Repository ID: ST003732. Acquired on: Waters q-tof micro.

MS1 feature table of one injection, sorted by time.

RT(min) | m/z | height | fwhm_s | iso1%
8.67 | 369.364 | 2.0e3 | 2 | -
8.67 | 1025.919 | 1.6e3 | 6 | 52
8.67 | 301.141 | 1.5e3 | 16 | -
8.68 | 1010.912 | 4.5e3 | 7 | 76
8.68 | 1000.926 | 1.4e3 | 2 | -
8.69 | 914.831 | 1.8e3 | 1 | -
8.69 | 850.820 | 1.8e3 | 2 | -
8.69 | 947.876 | 9.0e3 | 3 | 57
8.69 | 935.878 | 4.2e3 | 4 | 30
8.69 | 1062.944 | 3.0e3 | 3 | 52
8.69 | 1034.906 | 1.6e3 | 4 | -
8.70 | 722.509 | 1.9e3 | 31 | 43
8.71 | 1036.927 | 4.8e3 | 5 | 67
8.71 | 904.770 | 1.6e3 | 3 | -
8.71 | 909.860 | 4.4e3 | 4 | 23
8.72 | 921.862 | 8.5e3 | 2 | 68
8.72 | 1057.856 | 2.0e3 | 4 | 65
8.72 | 1041.882 | 1.7e3 | 6 | -
8.74 | 953.800 | 2.4e3 | 1 | -
8.74 | 972.896 | 1.9e3 | 5 | -
8.74 | 1015.866 | 1.9e3 | 5 | 72
8.74 | 1062.928 | 1.5e3 | 2 | -
8.74 | 1031.837 | 2.2e3 | 7 | 75
8.75 | 912.792 | 2.1e3 | 4 | -
8.75 | 979.812 | 1.8e3 | 1 | -
8.76 | 890.855 | 3.0e3 | 5 | -
8.76 | 967.811 | 1.8e3 | 2 | 64
8.76 | 951.840 | 1.6e3 | 3 | 64
8.76 | 948.898 | 1.4e3 | 2 | -
8.76 | 946.881 | 3.6e3 | 5 | -
8.77 | 896.816 | 2.0e3 | 3 | -
8.77 | 1037.936 | 2.1e3 | 2 | -
8.77 | 907.842 | 1.7e3 | 2 | -
8.78 | 895.825 | 4.0e3 | 4 | -
8.78 | 921.863 | 3.1e3 | 3 | -
8.78 | 925.833 | 1.4e3 | 1 | -
8.78 | 906.864 | 4.3e3 | 2 | -
8.78 | 891.856 | 2.8e3 | 5 | 82
8.78 | 894.859 | 2.5e3 | 2 | -
8.78 | 984.892 | 1.7e3 | 4 | 80
8.79 | 941.792 | 1.5e3 | 5 | 60
8.79 | 885.772 | 9.6e3 | 3 | 72
8.79 | 905.865 | 4.4e3 | 3 | -
8.79 | 920.868 | 3.7e3 | 4 | -
8.79 | 591.572 | 5.0e3 | 3 | -
8.79 | 847.814 | 2.3e3 | 3 | 63
8.80 | 925.824 | 2.2e3 | 2 | 54
8.80 | 893.871 | 1.8e3 | 2 | -
8.80 | 750.711 | 1.7e3 | 3 | -
8.81 | 537.530 | 1.9e3 | 2 | -
8.81 | 369.352 | 1.3e4 | 4 | 29
8.81 | 859.752 | 1.1e4 | 2 | 53
8.81 | 879.848 | 5.7e3 | 2 | -
8.81 | 821.798 | 4.6e3 | 3 | 54
8.81 | 370.354 | 3.3e3 | 5 | -
8.81 | 894.845 | 2.6e3 | 4 | -
8.81 | 867.845 | 1.7e3 | 2 | 35
8.81 | 777.726 | 1.7e3 | 2 | -
8.82 | 866.850 | 4.1e3 | 3 | 37
8.82 | 777.747 | 1.4e3 | 2 | -
8.83 | 845.777 | 1.9e3 | 1 | -
8.83 | 828.757 | 2.1e3 | 3 | 79
8.83 | 993.871 | 2.2e3 | 3 | -
8.84 | 1012.928 | 6.4e3 | 5 | -
8.84 | 1033.848 | 2.4e3 | 2 | -
8.84 | 664.454 | 2.0e3 | 2 | -
8.84 | 1039.935 | 1.6e3 | 2 | -
8.84 | 1027.937 | 3.1e3 | 4 | -
8.84 | 991.868 | 8.9e3 | 3 | 69
8.84 | 1007.842 | 7.4e3 | 4 | 73
8.84 | 875.704 | 1.8e3 | 2 | -
8.85 | 1013.931 | 6.6e3 | 4 | -
8.85 | 1018.890 | 2.3e3 | 4 | -
8.85 | 1028.941 | 2.5e3 | 3 | -
8.85 | 982.829 | 6.9e3 | 3 | 46
8.85 | 854.776 | 5.5e3 | 2 | 65
8.85 | 1001.923 | 4.7e3 | 4 | 73
8.85 | 876.708 | 1.5e3 | 2 | -
8.85 | 880.826 | 1.4e3 | 2 | -
8.86 | 1033.858 | 2.9e3 | 4 | 63
8.86 | 1017.884 | 2.8e3 | 4 | 75
8.86 | 1014.935 | 2.8e3 | 4 | 44
8.86 | 664.450 | 1.7e3 | 1 | -
8.86 | 1053.951 | 1.5e3 | 2 | -
8.86 | 1039.946 | 2.9e3 | 7 | -
8.86 | 1095.932 | 1.9e3 | 3 | -
8.86 | 1111.905 | 1.9e3 | 2 | -
8.86 | 722.518 | 1.5e3 | 2 | -
8.87 | 1090.974 | 4.8e3 | 4 | 80
8.87 | 1117.997 | 3.3e3 | 4 | -
8.87 | 981.826 | 1.0e4 | 4 | -
8.87 | 1040.949 | 1.5e3 | 4 | 28
8.88 | 1064.960 | 3.9e3 | 5 | 72
8.88 | 975.910 | 3.0e3 | 8 | 74
8.88 | 1143.008 | 1.5e3 | 5 | -
8.88 | 1038.944 | 4.2e3 | 3 | -
8.89 | 1085.886 | 2.0e3 | 4 | -
8.89 | 939.837 | 7.8e3 | 4 | 59
8.89 | 955.809 | 7.5e3 | 4 | 67
8.89 | 664.460 | 2.3e3 | 6 | 24
8.89 | 1060.871 | 1.6e3 | 3 | -
8.90 | 1069.906 | 1.6e3 | 3 | -
8.90 | 937.891 | 1.6e3 | 4 | 17
8.91 | 1086.886 | 1.5e3 | 5 | 39
8.91 | 1169.015 | 1.6e3 | 5 | 72
8.91 | 913.820 | 5.7e3 | 2 | 58
8.92 | 930.796 | 2.9e3 | 3 | 64
8.92 | 367.336 | 1.6e3 | 3 | -
8.92 | 929.792 | 5.3e3 | 2 | 74
8.92 | 949.889 | 2.8e3 | 3 | 52
8.92 | 326.378 | 1.6e3 | 8 | -
8.92 | 1043.894 | 1.5e3 | 7 | 46
8.93 | 1000.922 | 2.5e3 | 3 | -
8.93 | 1059.871 | 1.8e3 | 9 | -
8.93 | 722.518 | 1.9e3 | 3 | -
8.93 | 1090.979 | 1.5e3 | 1 | -
8.94 | 996.844 | 1.6e3 | 1 | 39
8.94 | 939.823 | 1.5e3 | 3 | -
8.95 | 974.907 | 3.0e3 | 4 | -
8.96 | 995.839 | 1.7e3 | 3 | -
8.96 | 186.221 | 1.7e3 | 27 | -
8.98 | 664.453 | 2.0e3 | 5 | -
8.98 | 953.851 | 1.4e3 | 4 | -
8.99 | 892.870 | 2.7e3 | 3 | 87
8.99 | 913.800 | 2.5e3 | 3 | -
8.99 | 897.826 | 2.5e3 | 2 | 55
9.00 | 948.898 | 3.2e3 | 4 | -
9.00 | 1038.944 | 2.4e3 | 3 | -
9.01 | 872.810 | 3.3e3 | 1 | 36
9.01 | 922.882 | 2.5e3 | 3 | 74
9.01 | 871.811 | 6.0e3 | 2 | 56
9.01 | 778.741 | 1.5e3 | 3 | 57
9.02 | 888.783 | 2.6e3 | 2 | 44
9.02 | 907.883 | 2.3e3 | 3 | -
9.02 | 908.874 | 2.1e3 | 2 | -
9.02 | 849.831 | 1.8e3 | 2 | 66
9.02 | 922.862 | 1.4e3 | 2 | -
9.02 | 866.854 | 6.9e3 | 2 | 67
9.02 | 593.585 | 2.7e3 | 3 | 57
9.02 | 1149.985 | 1.5e3 | 1 | -
9.02 | 1035.873 | 4.2e3 | 4 | 66
9.03 | 1165.958 | 1.4e3 | 1 | -
9.03 | 1147.030 | 2.6e3 | 3 | -
9.03 | 1012.921 | 1.9e3 | 2 | 56
9.03 | 830.776 | 1.7e3 | 3 | -
9.03 | 1150.987 | 1.6e3 | 2 | 45
9.03 | 1046.918 | 1.5e3 | 4 | -
9.03 | 1119.010 | 1.0e4 | 3 | 76
9.03 | 1019.899 | 6.3e3 | 3 | 69
9.03 | 861.746 | 3.8e3 | 2 | 65
9.03 | 752.731 | 3.7e3 | 3 | 50
9.03 | 757.682 | 1.6e3 | 1 | 46
9.03 | 1072.930 | 1.4e3 | 4 | -
9.04 | 993.883 | 1.2e4 | 3 | 65
9.04 | 1092.991 | 1.0e4 | 4 | 89
9.04 | 1119.004 | 9.5e3 | 3 | 80
9.04 | 877.722 | 3.9e3 | 2 | 56
9.04 | 1123.964 | 3.5e3 | 3 | 67
9.04 | 1011.874 | 2.2e3 | 3 | -
9.04 | 1113.921 | 2.2e3 | 4 | 84
9.04 | 1056.974 | 1.5e3 | 3 | 44
9.04 | 1037.883 | 1.4e3 | 4 | -
9.04 | 1009.857 | 7.0e3 | 4 | 70
9.04 | 1040.959 | 5.8e3 | 4 | 80
9.04 | 1145.022 | 5.5e3 | 3 | 84
9.04 | 1097.945 | 3.2e3 | 4 | 93
9.04 | 1045.910 | 2.3e3 | 4 | -
9.04 | 909.825 | 2.3e3 | 2 | 56
9.04 | 1139.938 | 2.2e3 | 4 | 76
9.05 | 1066.975 | 6.9e3 | 3 | 78
9.05 | 1029.953 | 3.3e3 | 4 | 84
9.05 | 1071.929 | 2.8e3 | 3 | 50
9.05 | 903.737 | 4.3e3 | 3 | 73
9.05 | 887.760 | 3.8e3 | 3 | 76
9.05 | 1171.037 | 2.0e3 | 5 | -
9.05 | 1087.912 | 1.7e3 | 2 | -
9.05 | 1116.990 | 1.7e3 | 2 | -
9.06 | 908.832 | 2.0e3 | 1 | -
9.07 | 1003.940 | 4.1e3 | 4 | 64
9.07 | 1172.047 | 1.6e3 | 5 | -
9.08 | 967.868 | 8.6e3 | 4 | 65
9.08 | 708.505 | 1.5e3 | 1 | -
9.08 | 983.842 | 6.9e3 | 4 | 77
9.08 | 964.919 | 5.7e3 | 4 | 32
9.08 | 1019.897 | 1.8e3 | 2 | -
9.09 | 1197.057 | 1.5e3 | 4 | 69
9.09 | 1145.011 | 1.5e3 | 2 | 93
9.10 | 936.897 | 1.1e4 | 2 | 66
9.10 | 941.852 | 4.2e3 | 2 | 72
9.11 | 957.827 | 4.4e3 | 2 | 61
9.12 | 301.141 | 1.6e3 | 31 | -
9.13 | 1002.940 | 2.7e3 | 5 | 71
9.16 | 977.940 | 1.6e3 | 3 | -
9.17 | 925.856 | 1.5e3 | 3 | -
9.17 | 1089.909 | 1.5e3 | 3 | -
9.18 | 976.928 | 3.4e3 | 4 | -
9.18 | 1089.935 | 2.0e3 | 1 | -
9.18 | 1167.952 | 1.6e3 | 3 | -
9.18 | 978.936 | 4.1e3 | 2 | 50
9.18 | 977.926 | 3.9e3 | 3 | -
9.18 | 920.905 | 1.5e3 | 1 | -
9.19 | 1125.975 | 3.2e3 | 2 | 100
9.19 | 1142.960 | 2.3e3 | 1 | 63
9.19 | 1153.016 | 1.6e3 | 2 | -
9.19 | 1126.980 | 3.2e3 | 3 | -
9.19 | 1063.903 | 3.2e3 | 4 | 63
9.20 | 1121.021 | 1.1e4 | 4 | 78
9.20 | 1147.038 | 6.7e3 | 4 | 90
9.20 | 1173.051 | 3.3e3 | 5 | -
9.20 | 1116.948 | 2.2e3 | 2 | 50
9.20 | 1167.962 | 1.9e3 | 2 | 84
9.20 | 1141.947 | 2.7e3 | 4 | 72
9.20 | 993.943 | 1.8e3 | 2 | -
9.21 | 1068.991 | 9.6e3 | 4 | 74
9.21 | 1097.012 | 3.6e3 | 3 | -
9.21 | 1073.944 | 2.8e3 | 5 | -
9.21 | 894.890 | 1.9e3 | 2 | -
9.21 | 1123.029 | 4.0e3 | 4 | -
9.21 | 1099.962 | 3.1e3 | 3 | 101
9.21 | 1151.991 | 2.6e3 | 4 | 75
9.21 | 1115.936 | 2.5e3 | 3 | 85
9.21 | 1023.918 | 2.3e3 | 4 | -
9.21 | 1089.920 | 2.2e3 | 2 | 56
9.21 | 1019.982 | 1.5e3 | 2 | -
9.21 | 1084.003 | 1.5e3 | 5 | -
9.22 | 1095.007 | 1.0e4 | 4 | 89
9.22 | 1037.888 | 5.4e3 | 4 | 68
9.22 | 1047.929 | 3.7e3 | 4 | 83
9.22 | 1074.943 | 2.9e3 | 5 | 56
9.22 | 1136.038 | 1.8e3 | 3 | 46
9.22 | 1057.983 | 2.4e3 | 4 | 79
9.22 | 1125.967 | 2.2e3 | 2 | -
9.22 | 1146.024 | 2.2e3 | 2 | -
9.22 | 879.737 | 1.5e3 | 4 | -
9.23 | 1021.914 | 7.2e3 | 4 | 84
9.23 | 867.798 | 2.0e3 | 3 | -
9.23 | 326.377 | 1.5e3 | 3 | -
9.23 | 1071.022 | 1.8e3 | 1 | -
9.23 | 863.770 | 1.6e3 | 2 | 64
9.23 | 889.778 | 9.5e3 | 3 | 75
9.23 | 858.806 | 7.2e3 | 3 | 74
9.24 | 905.752 | 8.5e3 | 3 | 64
9.24 | 913.850 | 3.0e3 | 2 | 14
9.24 | 1174.057 | 2.7e3 | 5 | -
9.24 | 893.806 | 2.1e3 | 3 | 53
9.24 | 868.802 | 1.8e3 | 3 | -
9.24 | 917.817 | 1.4e3 | 2 | -
9.24 | 936.852 | 1.9e3 | 3 | -
9.24 | 1119.009 | 1.9e3 | 2 | 94
9.24 | 915.790 | 6.3e3 | 3 | 82
9.24 | 997.905 | 2.4e3 | 3 | 25
9.24 | 722.509 | 1.9e3 | 14 | -
9.25 | 915.795 | 6.7e3 | 3 | 77
9.25 | 937.859 | 2.4e3 | 3 | 72
9.25 | 931.766 | 5.8e3 | 3 | 84
9.25 | 664.458 | 2.6e3 | 19 | -
9.26 | 995.898 | 8.8e3 | 3 | 74
9.26 | 1011.873 | 7.4e3 | 3 | 61
9.26 | 1031.969 | 2.8e3 | 6 | 74
9.27 | 1058.998 | 1.5e3 | 3 | -
9.28 | 969.881 | 5.3e3 | 2 | 65
9.28 | 1006.960 | 1.4e3 | 2 | 39
9.28 | 985.857 | 4.5e3 | 2 | 64
9.29 | 1056.988 | 2.2e3 | 4 | -
9.29 | 362.927 | 1.6e3 | 9 | -
9.29 | 708.504 | 1.6e3 | 6 | -
9.29 | 1030.973 | 2.8e3 | 3 | 82
9.29 | 1125.985 | 1.7e3 | 3 | 79
9.29 | 1017.944 | 1.6e3 | 1 | -
9.30 | 1083.009 | 1.7e3 | 3 | 62
9.30 | 1035.925 | 1.4e3 | 3 | 68
9.31 | 1069.003 | 1.5e3 | 2 | -
9.33 | 1123.025 | 2.9e3 | 2 | -
9.33 | 1005.957 | 2.3e3 | 6 | -
9.33 | 1154.018 | 1.5e3 | 2 | -
9.33 | 1180.025 | 1.4e3 | 6 | -
9.34 | 948.935 | 1.7e3 | 3 | 86
9.35 | 1143.966 | 2.7e3 | 5 | 79
9.35 | 1004.957 | 1.8e3 | 5 | -
9.35 | 1149.055 | 5.0e3 | 6 | 82
9.35 | 1175.071 | 3.0e3 | 7 | 72
9.35 | 1138.046 | 1.5e3 | 3 | -
9.36 | 1124.042 | 6.9e3 | 5 | -
9.36 | 1127.995 | 3.0e3 | 4 | -
9.36 | 1154.003 | 2.1e3 | 2 | 99
9.36 | 978.947 | 1.9e3 | 2 | 61
9.36 | 1103.987 | 1.4e3 | 4 | 45
9.36 | 1099.029 | 4.7e3 | 3 | -
9.36 | 1117.952 | 3.7e3 | 4 | 73
9.36 | 1112.036 | 2.1e3 | 2 | -
9.36 | 1170.978 | 1.4e3 | 3 | 60
9.36 | 1155.001 | 1.4e3 | 2 | -
9.37 | 1091.936 | 5.3e3 | 4 | 82
9.37 | 1097.022 | 1.1e4 | 4 | 85
9.37 | 1123.038 | 7.0e3 | 5 | -
9.37 | 1075.959 | 6.8e3 | 4 | 81
9.37 | 1101.979 | 4.1e3 | 3 | 81
9.37 | 1125.047 | 2.8e3 | 4 | -
9.37 | 1100.033 | 1.9e3 | 3 | 34
9.37 | 1049.946 | 7.0e3 | 3 | -
9.37 | 1065.920 | 6.0e3 | 3 | -
9.38 | 1112.023 | 2.1e3 | 1 | 40
9.38 | 1173.057 | 1.8e3 | 3 | -
9.38 | 1113.055 | 1.4e3 | 3 | -
9.38 | 1050.950 | 5.7e3 | 3 | 40
9.38 | 1087.020 | 1.8e3 | 7 | 45
9.39 | 1066.922 | 4.3e3 | 4 | 55
9.40 | 1040.909 | 2.5e3 | 4 | -
9.40 | 1147.036 | 1.8e3 | 2 | -
9.41 | 1023.930 | 5.0e3 | 3 | -
9.41 | 918.808 | 3.7e3 | 2 | -
9.41 | 1039.903 | 3.5e3 | 4 | -
9.41 | 895.826 | 1.9e3 | 2 | 83
9.41 | 1087.036 | 1.7e3 | 3 | -
9.41 | 941.885 | 1.6e3 | 3 | -
9.41 | 1154.007 | 1.5e3 | 6 | -
9.41 | 908.770 | 2.5e3 | 3 | 53
9.41 | 860.822 | 3.7e3 | 2 | 79
9.42 | 917.811 | 7.1e3 | 3 | 74
9.42 | 933.785 | 6.7e3 | 3 | 69
9.42 | 891.796 | 4.1e3 | 2 | 64
9.42 | 1024.932 | 3.6e3 | 3 | -
9.42 | 907.767 | 3.8e3 | 3 | -
9.42 | 1076.953 | 1.9e3 | 1 | -
9.42 | 834.806 | 1.5e3 | 2 | -
9.42 | 1086.022 | 3.3e3 | 3 | -
9.43 | 1175.052 | 1.6e3 | 1 | -
9.43 | 943.825 | 3.2e3 | 3 | 83
9.43 | 1112.035 | 1.9e3 | 6 | -
9.43 | 1085.020 | 3.4e3 | 3 | -
9.43 | 959.796 | 3.0e3 | 3 | 72
9.43 | 997.916 | 2.6e3 | 3 | 60
9.43 | 1098.009 | 1.6e3 | 2 | -
9.43 | 1111.032 | 1.4e3 | 5 | -
9.43 | 808.789 | 1.4e3 | 2 | 58
9.44 | 992.961 | 9.4e3 | 2 | 68
9.44 | 886.849 | 4.5e3 | 1 | -
9.45 | 1013.889 | 2.0e3 | 3 | 79
9.45 | 998.917 | 2.0e3 | 3 | 33
9.45 | 301.142 | 2.0e3 | 5 | -
9.45 | 1063.963 | 1.5e3 | 3 | -
9.46 | 1059.008 | 4.3e3 | 3 | 77
9.47 | 722.517 | 2.1e3 | 1 | -
9.47 | 1098.030 | 1.4e3 | 2 | -
9.47 | 430.914 | 1.5e3 | 16 | -
9.48 | 1032.990 | 2.5e3 | 2 | 73
9.48 | 1124.041 | 1.9e3 | 3 | -
9.48 | 976.962 | 1.8e3 | 3 | 53
9.50 | 900.856 | 1.4e3 | 3 | -
9.50 | 1125.055 | 8.8e3 | 5 | 88
9.50 | 1145.978 | 3.7e3 | 4 | -
9.50 | 1128.058 | 1.6e3 | 1 | -
9.50 | 326.379 | 1.6e3 | 11 | 26
9.51 | 1103.994 | 8.3e3 | 4 | 82
9.51 | 1140.065 | 3.1e3 | 3 | 68
9.51 | 1151.068 | 3.5e3 | 8 | 98
9.51 | 1130.014 | 3.0e3 | 3 | 88
9.51 | 1141.064 | 2.0e3 | 4 | 53
9.51 | 1119.968 | 6.5e3 | 3 | 76
9.51 | 1128.077 | 1.5e3 | 2 | 26
9.52 | 1105.998 | 2.5e3 | 3 | 39
9.52 | 1127.059 | 4.2e3 | 4 | -
9.52 | 1115.054 | 2.7e3 | 4 | 44
9.53 | 1077.980 | 1.1e4 | 3 | 75
9.53 | 1093.951 | 8.4e3 | 3 | 81
9.53 | 950.940 | 1.4e3 | 3 | 78
9.53 | 1114.051 | 3.4e3 | 6 | -
9.53 | 1146.985 | 2.3e3 | 3 | -
9.54 | 1094.951 | 6.1e3 | 3 | -
9.54 | 722.510 | 2.1e3 | 12 | -
9.54 | 1131.022 | 1.6e3 | 3 | -
9.54 | 362.926 | 1.4e3 | 10 | -
9.55 | 1051.961 | 6.0e3 | 3 | 64
9.55 | 1067.935 | 3.9e3 | 3 | 86
9.55 | 1178.087 | 2.0e3 | 7 | -
9.56 | 1089.033 | 1.6e3 | 3 | 40
9.57 | 1177.086 | 3.3e3 | 2 | -
9.58 | 940.886 | 8.1e3 | 3 | 74
9.58 | 962.820 | 1.7e3 | 2 | -
9.59 | 1020.996 | 3.7e3 | 3 | 77
9.59 | 893.814 | 2.2e3 | 3 | -
9.59 | 945.843 | 1.8e3 | 3 | -
9.59 | 914.872 | 1.1e4 | 2 | 69
9.59 | 862.839 | 5.0e3 | 2 | 74
9.59 | 935.797 | 2.8e3 | 3 | 57
9.59 | 909.783 | 2.5e3 | 2 | 81
9.59 | 919.826 | 2.3e3 | 3 | 66
9.59 | 888.856 | 1.0e4 | 2 | 63
9.59 | 1020.988 | 3.9e3 | 3 | 74
9.59 | 1113.057 | 3.0e3 | 3 | -
9.59 | 867.794 | 1.7e3 | 2 | 50
9.59 | 1177.112 | 1.6e3 | 1 | -
9.59 | 883.770 | 1.6e3 | 2 | -
9.60 | 966.901 | 4.0e3 | 2 | 74
9.60 | 1087.042 | 4.8e3 | 3 | 93
9.60 | 1046.998 | 2.5e3 | 2 | -
9.60 | 894.812 | 1.9e3 | 3 | -
9.61 | 836.821 | 3.9e3 | 2 | 58
9.61 | 1062.019 | 1.8e3 | 3 | 46
9.61 | 1031.014 | 1.7e3 | 3 | 53
